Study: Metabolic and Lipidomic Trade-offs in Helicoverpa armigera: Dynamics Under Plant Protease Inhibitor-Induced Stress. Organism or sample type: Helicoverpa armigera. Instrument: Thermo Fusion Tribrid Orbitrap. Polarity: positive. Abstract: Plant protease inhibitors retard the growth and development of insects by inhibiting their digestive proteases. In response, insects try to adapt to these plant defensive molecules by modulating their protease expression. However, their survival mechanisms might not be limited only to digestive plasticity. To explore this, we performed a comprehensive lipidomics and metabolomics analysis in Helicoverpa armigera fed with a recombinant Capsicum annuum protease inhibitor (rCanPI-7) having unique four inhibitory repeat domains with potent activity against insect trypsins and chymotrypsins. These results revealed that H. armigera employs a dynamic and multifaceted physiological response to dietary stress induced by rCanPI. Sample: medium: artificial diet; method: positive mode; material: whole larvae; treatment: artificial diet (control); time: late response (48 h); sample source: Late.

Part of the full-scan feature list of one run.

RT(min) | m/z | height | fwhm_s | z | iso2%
2.84 | 509.276 | 4.1e5 | 23 | - | -
2.84 | 506.417 | 3.5e5 | 14 | 1 | -
2.84 | 531.331 | 3.3e5 | 21 | 1 | -
2.84 | 319.222 | 2.4e5 | 16 | 1 | -
2.84 | 379.245 | 1.4e5 | 12 | 1 | -
2.84 | 546.397 | 1.0e5 | 13 | 1 | -
2.84 | 520.287 | 6.0e4 | 11 | - | -
2.84 | 632.450 | 5.6e4 | 14 | - | -
2.84 | 261.219 | 5.5e4 | 25 | - | -
2.84 | 314.267 | 4.8e4 | 14 | - | -
2.84 | 392.311 | 4.7e4 | 11 | - | -
2.87 | 353.264 | 9.5e5 | 14 | 1 | -
2.87 | 279.230 | 6.6e5 | 27 | 1 | -
2.87 | 546.351 | 5.0e5 | 25 | 1 | -
2.87 | 326.376 | 1.7e5 | 12 | 1 | -
2.87 | 860.533 | 1.7e5 | 18 | 1 | -
2.87 | 369.237 | 1.2e5 | 14 | 1 | -
2.87 | 307.309 | 8.1e4 | 18 | - | -
2.87 | 805.509 | 7.7e4 | 11 | 1 | -
2.87 | 417.201 | 7.7e4 | 14 | - | -
2.87 | 568.333 | 7.4e4 | 20 | - | -
2.87 | 570.454 | 7.3e4 | 29 | - | -
2.87 | 281.245 | 6.3e4 | 30 | - | -
2.87 | 511.826 | 5.2e4 | 29 | - | -
2.87 | 637.438 | 5.0e4 | 9 | - | -
2.87 | 331.282 | 4.9e4 | 11 | - | -
2.87 | 423.282 | 4.2e4 | 14 | - | -
2.90 | 284.329 | 7.1e5 | 16 | 1 | -
2.90 | 297.240 | 4.7e5 | 29 | 1 | -
2.90 | 300.324 | 3.8e5 | 13 | 1 | -
2.90 | 341.204 | 1.4e5 | 16 | - | -
2.90 | 272.256 | 1.2e5 | 18 | - | -
2.90 | 502.370 | 1.2e5 | 13 | 1 | -
2.90 | 782.564 | 7.0e4 | 36 | - | -
2.90 | 329.266 | 6.9e4 | 30 | - | -
2.90 | 409.191 | 5.0e4 | 18 | - | -
2.90 | 556.334 | 5.0e4 | 11 | - | -
2.93 | 328.282 | 4.9e5 | 13 | 1 | -
2.93 | 496.315 | 4.9e5 | 14 | 1 | -
2.93 | 458.345 | 1.0e5 | 16 | - | -
2.93 | 299.256 | 7.1e4 | 14 | - | -
2.93 | 825.664 | 7.0e4 | 9 | 1 | -
2.93 | 496.303 | 6.8e4 | 18 | - | -
2.93 | 805.638 | 6.8e4 | 13 | - | -
2.93 | 269.188 | 5.5e4 | 11 | - | -
2.93 | 349.316 | 5.1e4 | 16 | - | -
2.93 | 789.983 | 5.1e4 | 11 | 2 | -
2.93 | 656.469 | 4.9e4 | 29 | - | -
2.96 | 1013.647 | 5.1e5 | 9 | 1 | -
2.96 | 327.335 | 3.7e5 | 16 | 1 | -
2.96 | 1015.666 | 3.1e5 | 11 | 1 | -
2.96 | 534.350 | 3.1e5 | 13 | 1 | -
2.96 | 1037.647 | 2.9e5 | 11 | 1 | -
2.96 | 991.665 | 2.9e5 | 9 | 1 | 14
2.96 | 836.534 | 2.8e5 | 11 | 1 | -
2.96 | 973.619 | 2.4e5 | 11 | 1 | -
2.96 | 374.256 | 2.3e5 | 14 | 1 | -
2.96 | 313.271 | 2.3e5 | 18 | 1 | -
2.96 | 781.638 | 1.3e5 | 11 | 1 | -
2.96 | 1017.583 | 1.3e5 | 13 | 1 | -
2.96 | 995.600 | 1.2e5 | 11 | 1 | -
2.96 | 654.292 | 1.1e5 | 18 | 1 | -
2.96 | 777.983 | 7.8e4 | 9 | 2 | -
2.96 | 1004.605 | 7.7e4 | 13 | 1 | -
2.96 | 848.593 | 7.6e4 | 9 | - | -
2.96 | 642.357 | 7.1e4 | 14 | - | -
2.96 | 497.310 | 7.0e4 | 9 | - | -
2.96 | 490.422 | 5.6e4 | 29 | - | -
2.96 | 982.623 | 4.8e4 | 11 | - | -
2.96 | 499.632 | 4.8e4 | 9 | - | -
2.96 | 746.557 | 4.8e4 | 27 | - | -
2.96 | 518.820 | 4.3e4 | 7 | - | -
2.99 | 586.305 | 5.1e5 | 14 | 1 | 10
2.99 | 496.319 | 5.1e5 | 13 | 1 | -
2.99 | 303.214 | 4.5e5 | 13 | 1 | -
2.99 | 478.326 | 3.0e5 | 14 | 1 | -
2.99 | 325.196 | 2.5e5 | 14 | 1 | -
2.99 | 356.361 | 9.9e4 | 11 | - | -
2.99 | 765.983 | 8.6e4 | 7 | 2 | -
2.99 | 580.288 | 8.3e4 | 14 | - | -
2.99 | 341.170 | 6.6e4 | 13 | - | -
3.02 | 496.358 | 3.6e5 | 16 | 1 | -
3.02 | 287.219 | 1.0e5 | 30 | - | -
3.02 | 390.355 | 6.7e4 | 13 | - | -
3.02 | 658.505 | 6.7e4 | 29 | - | -
3.02 | 722.279 | 6.7e4 | 14 | - | -
3.02 | 518.296 | 5.4e4 | 13 | - | -
3.02 | 602.278 | 5.3e4 | 20 | - | -
3.02 | 309.201 | 5.0e4 | 21 | - | -
3.02 | 605.437 | 4.6e4 | 25 | - | -
3.02 | 790.584 | 4.5e4 | 25 | - | -
3.05 | 576.276 | 8.0e4 | 13 | - | -
3.05 | 378.332 | 7.5e4 | 13 | - | -
3.05 | 414.318 | 7.0e4 | 14 | - | -
3.05 | 511.324 | 6.8e4 | 23 | - | -
3.05 | 298.345 | 5.9e4 | 13 | - | -
3.08 | 356.363 | 1.1e5 | 14 | - | -
3.08 | 288.920 | 1.0e5 | 14 | - | -
3.08 | 621.431 | 4.6e4 | 20 | - | -
3.11 | 351.248 | 2.6e5 | 11 | - | -
